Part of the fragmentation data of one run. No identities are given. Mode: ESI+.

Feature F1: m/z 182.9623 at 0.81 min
105.004, 5%
113.964, 3%
116.988, 7%
134.999, 100%
144.983, 9%
153.009, 67%
162.994, 96%
172.978, 11%

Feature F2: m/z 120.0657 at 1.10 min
74.061, 100%
84.045, 3%
102.055, 25%

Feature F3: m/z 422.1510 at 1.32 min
70.066, 4%
88.076, 5%
125.007, 3%
134.027, 2%
181.108, 3%
182.112, 3%
210.080, 45%
211.083, 15%
212.074, 100%
213.078, 14%
213.123, 2%
214.079, 23%
214.120, 5%

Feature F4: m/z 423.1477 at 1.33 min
70.066, 4%
88.076, 5%
125.007, 4%
181.108, 2%
210.080, 42%
211.083, 15%
212.074, 100%
213.078, 13%
214.079, 22%
214.122, 3%

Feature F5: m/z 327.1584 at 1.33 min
118.087, 23%
119.083, 6%
119.090, 12%
124.040, 5%
153.103, 6%
210.080, 100%
211.083, 63%
212.077, 6%
266.037, 24%
268.033, 25%
282.008, 8%
284.010, 9%
284.048, 15%
286.044, 15%

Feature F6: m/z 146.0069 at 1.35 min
74.061, 3%
76.999, 7%
78.014, 5%
79.022, 9%
86.004, 30%
86.061, 3%
95.009, 10%
100.076, 3%
107.000, 25%
108.995, 4%
116.006, 100%
118.065, 10%
124.991, 3%
125.011, 11%

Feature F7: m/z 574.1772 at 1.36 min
144.993, 9%
145.996, 3%
185.042, 9%
186.046, 4%
203.053, 20%
204.056, 10%
232.061, 100%
233.065, 63%
365.105, 39%
366.062, 2%
366.109, 62%

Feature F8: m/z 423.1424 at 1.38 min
70.066, 4%
88.076, 4%
99.092, 3%
125.007, 3%
134.027, 3%
153.102, 3%
210.080, 48%
211.083, 17%
212.074, 100%
213.078, 10%
214.079, 20%
214.120, 6%
232.061, 4%

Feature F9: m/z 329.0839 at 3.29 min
70.066, 10%
84.960, 10%
134.997, 5%
153.041, 6%
160.029, 6%
165.066, 16%
167.032, 54%
185.012, 8%
185.042, 7%
213.007, 7%
215.139, 5%
231.030, 35%
271.850, 5%
329.084, 100%

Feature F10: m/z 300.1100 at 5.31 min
70.066, 8%
86.097, 3%
150.077, 100%
187.108, 11%
277.003, 2%
280.104, 2%
300.110, 43%

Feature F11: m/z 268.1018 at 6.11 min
108.045, 2%
136.062, 100%
180.063, 5%
181.067, 13%
208.098, 2%
240.104, 20%
250.070, 2%
250.108, 2%
268.100, 25%

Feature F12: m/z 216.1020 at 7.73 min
109.053, 20%
110.060, 13%
170.096, 4%
198.091, 84%
201.077, 4%
216.100, 100%

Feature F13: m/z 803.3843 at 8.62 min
70.066, 5%
76.051, 3%
86.097, 4%
248.137, 62%
248.161, 4%
256.939, 4%
258.122, 3%
276.132, 7%
361.220, 25%
415.833, 3%
465.160, 8%
531.361, 3%
763.839, 4%
803.388, 100%

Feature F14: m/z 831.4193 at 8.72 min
84.081, 4%
163.084, 3%
190.095, 11%
195.020, 3%
205.131, 2%
246.157, 2%
262.152, 62%
272.137, 7%
290.148, 7%
375.237, 38%
479.173, 12%
563.331, 2%
604.256, 2%
831.419, 100%

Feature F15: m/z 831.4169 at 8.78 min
84.081, 4%
190.096, 10%
205.133, 3%
246.159, 2%
262.153, 62%
272.137, 7%
290.147, 7%
357.226, 2%
375.237, 38%
385.222, 2%
479.172, 13%
518.310, 2%
604.258, 2%
831.420, 100%

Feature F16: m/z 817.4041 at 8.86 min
86.097, 3%
207.021, 2%
248.137, 22%
304.201, 3%
343.212, 4%
345.223, 2%
361.223, 4%
371.207, 2%
479.172, 8%
536.198, 2%
604.257, 6%
625.298, 2%
704.318, 11%
817.404, 100%

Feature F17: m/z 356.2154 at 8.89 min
84.043, 1%
127.048, 2%
153.027, 2%
196.033, 2%
197.037, 1%
226.178, 26%
252.104, 1%
252.157, 27%
269.183, 14%
295.163, 21%
296.117, 2%
356.215, 100%

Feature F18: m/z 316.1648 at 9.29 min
81.070, 83%
93.070, 65%
95.086, 81%
97.076, 98%
105.070, 95%
107.086, 73%
119.086, 61%
130.065, 100%
133.101, 81%
186.185, 98%
198.091, 60%
229.132, 67%
299.137, 61%
299.201, 76%

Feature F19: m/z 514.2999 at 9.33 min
205.131, 5%
272.136, 5%
273.141, 5%
286.171, 6%
357.226, 11%
358.229, 26%
374.225, 7%
375.207, 7%
385.221, 5%
386.224, 14%
387.232, 6%
388.239, 14%
471.313, 100%
487.308, 60%

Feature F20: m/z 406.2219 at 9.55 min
81.070, 2%
86.097, 4%
95.086, 3%
154.084, 8%
161.060, 3%
177.055, 16%
178.059, 4%
178.083, 2%
179.060, 2%
196.094, 68%
263.173, 28%
291.168, 6%
309.178, 100%
347.219, 4%

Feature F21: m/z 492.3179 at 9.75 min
84.081, 100%
85.085, 34%
134.027, 30%
180.113, 13%
183.149, 56%
184.153, 47%
185.155, 17%
208.108, 61%
209.111, 58%
210.113, 28%
265.174, 16%
392.255, 29%
420.250, 35%
476.313, 50%

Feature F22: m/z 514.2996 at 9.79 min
205.131, 4%
272.137, 5%
273.140, 5%
285.168, 5%
286.171, 5%
357.226, 8%
358.229, 22%
374.226, 5%
385.220, 4%
386.224, 13%
388.239, 8%
470.309, 4%
471.313, 100%
487.308, 41%

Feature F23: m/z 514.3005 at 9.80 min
86.096, 5%
95.085, 4%
107.084, 5%
170.060, 5%
272.138, 5%
286.171, 4%
357.227, 8%
358.229, 21%
374.226, 5%
386.223, 12%
388.239, 6%
470.310, 4%
471.313, 100%
487.308, 40%

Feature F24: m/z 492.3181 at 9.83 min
84.081, 26%
166.050, 41%
183.149, 15%
184.153, 13%
208.108, 17%
209.111, 15%
210.091, 23%
227.118, 42%
269.128, 63%
270.112, 16%
271.108, 18%
272.115, 16%
287.139, 100%
476.315, 14%

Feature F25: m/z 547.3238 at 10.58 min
86.097, 4%
303.193, 9%
304.196, 12%
307.151, 27%
308.155, 29%
334.170, 5%
365.193, 58%
366.197, 100%
446.259, 4%
477.280, 3%
478.285, 14%
486.326, 4%
516.299, 4%
530.313, 4%

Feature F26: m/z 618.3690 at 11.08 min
151.073, 4%
192.102, 3%
289.009, 5%
315.156, 2%
333.989, 3%
359.183, 22%
360.186, 29%
417.225, 14%
418.228, 26%
458.259, 6%
471.270, 2%
472.275, 6%
490.285, 2%
618.369, 100%

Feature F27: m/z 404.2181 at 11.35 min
81.070, 3%
99.019, 3%
99.056, 5%
102.055, 5%
104.053, 52%
133.032, 40%
145.061, 5%
150.058, 100%
175.053, 4%
190.032, 8%
193.064, 6%
196.170, 4%
239.175, 4%
345.240, 46%

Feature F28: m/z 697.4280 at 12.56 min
95.050, 4%
107.086, 3%
205.049, 3%
233.115, 5%
235.130, 5%
441.261, 5%
459.237, 4%
473.288, 7%
485.252, 4%
515.301, 16%
516.302, 38%
517.281, 100%
629.393, 10%
667.391, 4%

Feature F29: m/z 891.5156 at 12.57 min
151.073, 19%
196.058, 17%
223.130, 13%
224.134, 9%
378.188, 8%
379.192, 13%
380.194, 9%
396.199, 19%
397.203, 26%
398.205, 23%
516.301, 21%
517.304, 24%
518.307, 17%
891.516, 100%

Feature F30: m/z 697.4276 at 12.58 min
95.050, 4%
107.086, 4%
133.063, 3%
135.080, 4%
233.115, 4%
235.132, 3%
347.183, 6%
441.261, 5%
473.287, 7%
485.254, 4%
515.302, 13%
516.302, 23%
517.277, 100%
629.396, 5%

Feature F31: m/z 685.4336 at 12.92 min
107.086, 5%
235.131, 8%
399.250, 24%
413.193, 5%
453.224, 6%
485.250, 7%
501.282, 28%
502.285, 46%
503.267, 100%
504.265, 8%
505.267, 13%
515.299, 10%
565.385, 7%
583.397, 21%

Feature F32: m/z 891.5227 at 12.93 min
151.073, 8%
196.058, 15%
378.189, 8%
379.193, 17%
380.202, 26%
381.205, 12%
396.199, 9%
397.203, 10%
398.209, 14%
515.297, 25%
516.301, 41%
517.306, 14%
518.309, 12%
891.519, 100%

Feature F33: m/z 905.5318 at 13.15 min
196.058, 32%
197.061, 12%
198.063, 6%
205.121, 7%
206.125, 4%
378.189, 50%
379.192, 62%
380.195, 47%
381.197, 12%
515.299, 27%
516.302, 72%
517.303, 85%
518.293, 74%
905.529, 100%

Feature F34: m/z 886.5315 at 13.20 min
107.086, 7%
151.073, 7%
196.058, 40%
205.120, 8%
223.131, 9%
378.189, 100%
378.238, 5%
379.193, 17%
380.195, 10%
396.200, 31%
499.303, 12%
500.313, 16%
501.281, 91%
515.297, 52%

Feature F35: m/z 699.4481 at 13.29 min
77.940, 6%
235.131, 3%
347.180, 3%
413.264, 4%
441.257, 3%
473.284, 5%
501.276, 2%
515.298, 11%
516.302, 37%
517.283, 100%
518.282, 6%
519.283, 10%
597.411, 3%
683.417, 2%

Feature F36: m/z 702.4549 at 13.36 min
78.047, 1%
78.052, 4%
93.070, 1%
95.086, 1%
105.071, 1%
107.086, 1%
109.102, 1%
125.097, 1%
515.297, 3%
516.301, 13%
517.305, 28%
518.308, 32%
684.440, 1%
702.452, 100%

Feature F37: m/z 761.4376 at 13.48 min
81.071, 3%
107.086, 2%
109.101, 4%
184.074, 3%
237.110, 7%
409.285, 2%
473.278, 3%
526.916, 2%
631.685, 2%
699.437, 3%
701.452, 27%
719.461, 3%
745.449, 100%

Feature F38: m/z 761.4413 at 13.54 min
81.071, 2%
91.923, 4%
237.111, 7%
499.307, 2%
587.413, 3%
631.404, 3%
657.457, 5%
699.442, 5%
701.451, 47%
717.438, 2%
719.458, 2%
731.455, 2%
745.315, 4%
745.449, 100%

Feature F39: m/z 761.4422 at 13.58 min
77.939, 3%
83.061, 5%
91.922, 3%
237.110, 14%
383.257, 2%
534.488, 2%
587.415, 5%
657.458, 5%
699.440, 6%
701.332, 4%
701.451, 65%
717.451, 3%
719.456, 3%
745.449, 100%

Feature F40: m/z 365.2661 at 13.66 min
70.996, 1%
95.086, 2%
109.102, 1%
114.967, 11%
120.045, 2%
174.037, 5%
210.091, 1%
218.009, 50%
246.004, 11%
347.139, 2%
365.266, 100%

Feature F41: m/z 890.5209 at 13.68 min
91.920, 3%
91.925, 2%
107.086, 2%
119.085, 2%
196.058, 12%
380.204, 75%
501.208, 3%
501.283, 100%
501.360, 2%
515.299, 3%
890.522, 43%

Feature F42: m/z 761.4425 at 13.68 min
77.940, 3%
91.919, 3%
95.086, 3%
237.110, 14%
238.114, 7%
586.414, 3%
587.421, 8%
631.410, 3%
657.463, 5%
699.447, 5%
701.451, 81%
719.461, 5%
731.458, 4%
745.448, 100%

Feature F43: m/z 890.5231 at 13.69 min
93.071, 2%
95.086, 4%
98.948, 3%
107.086, 3%
119.085, 2%
196.058, 10%
273.145, 2%
378.189, 3%
380.205, 68%
425.263, 3%
501.282, 100%
508.475, 2%
515.296, 5%
890.519, 42%

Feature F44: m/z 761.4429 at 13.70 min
77.940, 5%
91.921, 5%
107.086, 4%
237.110, 17%
238.113, 5%
587.419, 11%
631.408, 6%
657.461, 12%
699.441, 8%
701.451, 100%
717.446, 4%
719.462, 5%
731.456, 5%
745.449, 96%

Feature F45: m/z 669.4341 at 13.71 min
81.071, 2%
95.086, 3%
226.069, 3%
243.136, 3%
244.079, 5%
410.275, 4%
441.299, 3%
442.299, 6%
454.265, 3%
485.288, 44%
486.291, 100%
594.423, 2%
626.449, 3%
652.437, 5%

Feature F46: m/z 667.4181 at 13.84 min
81.070, 5%
224.053, 9%
226.068, 15%
227.072, 4%
242.064, 8%
244.079, 42%
245.082, 10%
441.298, 6%
485.287, 100%
501.282, 8%
502.285, 25%
503.288, 38%
587.344, 4%
651.424, 4%

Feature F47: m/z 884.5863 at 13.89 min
95.087, 7%
273.150, 6%
276.196, 11%
277.197, 7%
320.222, 6%
392.280, 11%
393.281, 8%
406.291, 25%
407.296, 26%
587.416, 6%
659.468, 17%
702.453, 30%
703.458, 100%
841.604, 5%

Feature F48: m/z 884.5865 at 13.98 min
273.146, 6%
276.194, 12%
320.221, 8%
331.190, 5%
348.250, 8%
349.257, 5%
406.293, 60%
407.296, 42%
586.407, 6%
587.412, 10%
658.468, 5%
659.467, 14%
702.455, 25%
703.458, 100%

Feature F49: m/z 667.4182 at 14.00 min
226.069, 2%
244.079, 7%
485.288, 9%
501.282, 17%
502.286, 65%
503.289, 100%
586.345, 6%
587.346, 20%

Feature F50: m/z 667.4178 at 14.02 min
244.079, 2%
501.283, 15%
502.286, 64%
503.288, 100%
586.343, 5%
587.346, 19%

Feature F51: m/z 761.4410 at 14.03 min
77.940, 4%
95.086, 4%
107.086, 7%
237.110, 15%
238.113, 4%
587.419, 6%
631.407, 5%
657.462, 6%
699.446, 4%
700.447, 5%
701.452, 90%
719.464, 8%
731.461, 56%
745.448, 100%

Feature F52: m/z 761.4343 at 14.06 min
95.086, 4%
107.086, 5%
109.101, 3%
237.110, 20%
238.113, 6%
587.415, 7%
631.414, 4%
657.455, 6%
699.435, 3%
700.450, 5%
701.452, 75%
719.466, 9%
731.466, 22%
745.450, 100%

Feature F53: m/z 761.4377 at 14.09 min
77.940, 3%
95.086, 2%
107.086, 3%
237.110, 13%
473.289, 2%
517.277, 3%
631.406, 4%
657.459, 5%
699.445, 3%
701.452, 61%
719.472, 9%
731.469, 10%
745.449, 100%

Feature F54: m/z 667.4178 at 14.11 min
224.053, 4%
226.069, 9%
227.032, 6%
227.072, 2%
228.036, 2%
242.063, 3%
244.079, 31%
245.082, 10%
485.291, 6%
501.282, 20%
502.286, 69%
503.289, 100%
586.344, 6%
587.346, 21%

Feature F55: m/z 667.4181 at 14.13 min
224.053, 7%
226.068, 13%
227.030, 7%
227.072, 5%
242.063, 5%
244.079, 56%
245.082, 14%
399.249, 5%
485.294, 8%
501.282, 25%
502.285, 64%
503.289, 100%
586.347, 5%
587.345, 18%

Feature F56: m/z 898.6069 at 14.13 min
81.070, 8%
109.102, 8%
165.088, 9%
348.253, 14%
406.292, 100%
420.311, 21%
421.315, 17%
441.259, 10%
517.276, 72%
628.567, 8%
699.408, 9%
716.468, 15%
718.468, 24%
857.029, 8%

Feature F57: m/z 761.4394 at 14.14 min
81.070, 3%
91.922, 4%
93.070, 3%
107.086, 3%
125.096, 4%
237.109, 13%
587.415, 5%
646.610, 3%
657.459, 4%
701.454, 48%
719.473, 11%
731.453, 6%
745.317, 4%
745.450, 100%

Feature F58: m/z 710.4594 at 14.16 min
79.053, 5%
81.070, 8%
95.086, 4%
185.043, 4%
266.064, 49%
267.067, 15%
268.079, 32%
269.083, 8%
284.074, 15%
285.078, 5%
286.090, 100%
287.093, 38%
515.297, 5%
679.417, 4%

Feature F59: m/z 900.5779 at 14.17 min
93.071, 4%
250.213, 4%
406.292, 42%
413.194, 6%
517.276, 32%
577.088, 5%
699.414, 5%
717.476, 6%
718.481, 18%
900.587, 100%

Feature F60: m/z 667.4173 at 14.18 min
226.068, 10%
227.031, 17%
228.034, 6%
244.079, 44%
245.082, 12%
384.214, 5%
385.218, 5%
398.231, 4%
399.233, 4%
501.282, 19%
502.285, 66%
503.289, 100%
586.341, 5%
587.345, 11%

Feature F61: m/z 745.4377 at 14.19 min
82.936, 3%
237.113, 4%
501.282, 56%
502.286, 100%
702.471, 4%
714.409, 4%

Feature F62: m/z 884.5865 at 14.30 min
107.086, 10%
121.066, 5%
300.271, 4%
371.203, 6%
377.814, 4%
406.293, 100%
407.296, 87%
434.288, 8%
435.295, 6%
458.301, 5%
501.289, 12%
502.288, 12%
601.443, 5%
643.940, 5%

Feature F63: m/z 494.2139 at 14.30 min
81.070, 5%
95.086, 6%
100.022, 4%
128.053, 16%
146.027, 100%
147.031, 24%
172.043, 31%
173.046, 9%
206.027, 8%
207.030, 5%
351.047, 22%
352.049, 38%
369.058, 12%
370.061, 19%

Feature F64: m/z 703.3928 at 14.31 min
205.047, 8%
335.305, 16%
359.220, 40%
391.366, 18%
401.233, 11%
413.192, 10%
417.262, 66%
445.221, 21%
459.273, 31%
503.261, 44%
517.278, 42%
599.393, 94%
641.402, 76%
685.392, 100%

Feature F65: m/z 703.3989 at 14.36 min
205.048, 10%
335.303, 20%
359.219, 42%
391.365, 23%
413.193, 11%
417.262, 69%
445.219, 24%
459.272, 38%
471.234, 12%
503.262, 42%
517.276, 29%
599.393, 88%
641.402, 76%
685.391, 100%

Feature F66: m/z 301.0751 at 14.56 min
81.070, 8%
83.086, 5%
91.922, 11%
95.086, 8%
103.055, 7%
107.086, 5%
109.101, 8%
109.970, 5%
119.086, 6%
153.067, 5%
255.059, 7%
283.109, 7%
290.836, 6%
301.075, 100%

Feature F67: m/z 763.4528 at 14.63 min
91.922, 9%
95.086, 6%
107.087, 8%
121.102, 6%
153.106, 4%
236.930, 4%
237.110, 7%
265.106, 5%
339.252, 11%
701.442, 14%
719.460, 6%
727.443, 6%
745.449, 53%
763.444, 100%

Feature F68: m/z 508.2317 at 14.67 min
95.086, 4%
100.022, 5%
128.053, 18%
144.048, 3%
146.027, 100%
149.023, 4%
172.043, 29%
204.012, 3%
206.028, 9%
216.012, 7%
218.027, 3%
351.047, 40%
369.057, 20%
508.231, 47%

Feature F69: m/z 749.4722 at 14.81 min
81.071, 9%
107.086, 8%
123.042, 10%
163.184, 8%
237.109, 18%
238.113, 14%
503.321, 9%
687.437, 100%
705.464, 58%
717.441, 18%
731.445, 37%

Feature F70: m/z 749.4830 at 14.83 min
237.110, 27%
238.113, 18%
336.023, 9%
488.405, 10%
502.321, 14%
572.831, 10%
573.397, 11%
652.951, 9%
687.437, 100%
705.463, 80%
717.440, 10%
731.464, 43%

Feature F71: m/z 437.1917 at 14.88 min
91.921, 3%
193.888, 2%
226.841, 1%
252.276, 1%
393.690, 2%
396.830, 2%
437.194, 100%

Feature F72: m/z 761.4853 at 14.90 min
81.052, 4%
182.081, 6%
237.110, 13%
251.125, 2%
483.306, 4%
585.408, 2%
685.466, 12%
699.444, 19%
729.455, 97%
761.478, 100%

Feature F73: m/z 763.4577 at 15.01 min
91.058, 3%
91.921, 8%
103.049, 4%
176.871, 4%
196.800, 3%
237.109, 9%
462.552, 4%
701.463, 18%
719.462, 13%
731.456, 9%
745.449, 100%

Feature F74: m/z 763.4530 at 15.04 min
168.923, 3%
216.194, 3%
237.110, 6%
237.869, 3%
460.516, 3%
495.664, 3%
587.771, 3%
701.443, 12%
719.461, 9%
731.459, 6%
745.449, 100%

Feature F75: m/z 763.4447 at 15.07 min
91.921, 5%
107.086, 3%
177.041, 2%
237.111, 6%
518.013, 3%
584.066, 4%
617.248, 3%
701.453, 7%
719.463, 9%
731.458, 27%
745.451, 68%
763.437, 100%

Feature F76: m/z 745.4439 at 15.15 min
107.086, 1%
123.081, 1%
125.096, 1%
126.099, 1%
149.096, 1%
237.110, 12%
499.304, 2%
585.413, 4%
629.402, 3%
660.447, 1%
669.466, 2%
701.460, 6%
713.460, 40%
745.450, 100%

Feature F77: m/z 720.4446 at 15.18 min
81.070, 8%
85.938, 3%
95.086, 6%
107.086, 4%
109.102, 4%
226.069, 10%
244.078, 20%
260.012, 4%
310.795, 4%
621.588, 3%
652.455, 100%

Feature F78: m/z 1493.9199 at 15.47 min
83.053, 6%
237.109, 13%
238.113, 3%
324.808, 2%
685.456, 3%
703.470, 7%
704.476, 5%
729.455, 4%
730.455, 6%
747.466, 100%
747.604, 3%
748.335, 4%
748.469, 99%

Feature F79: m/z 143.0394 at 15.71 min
70.013, 14%
72.081, 2%
78.998, 4%
79.019, 100%
88.024, 45%
97.008, 28%
97.029, 4%
97.077, 17%
102.013, 3%
118.968, 4%
120.024, 73%
125.023, 4%

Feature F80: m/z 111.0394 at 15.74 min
78.999, 2%
79.019, 5%
83.050, 4%
87.005, 4%
88.005, 100%
97.010, 49%
100.011, 7%
106.015, 3%

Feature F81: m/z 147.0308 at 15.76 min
91.055, 3%
97.008, 10%
105.070, 5%
119.086, 5%
122.019, 6%
123.965, 13%
124.015, 100%
142.026, 27%
147.031, 7%

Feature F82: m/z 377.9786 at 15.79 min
70.066, 5%
82.066, 6%
146.060, 10%
187.983, 4%
191.976, 4%
209.985, 4%
249.961, 5%
289.009, 100%
293.006, 3%
300.001, 6%
301.010, 5%
307.020, 25%
330.036, 7%
333.988, 22%

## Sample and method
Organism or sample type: Streptomyces scabiei
Acquired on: Q Exactive
Sample: extract: ethyl acetate; medium: modified MYM agar; strain: 87.22; genotype: wild type
Dataset: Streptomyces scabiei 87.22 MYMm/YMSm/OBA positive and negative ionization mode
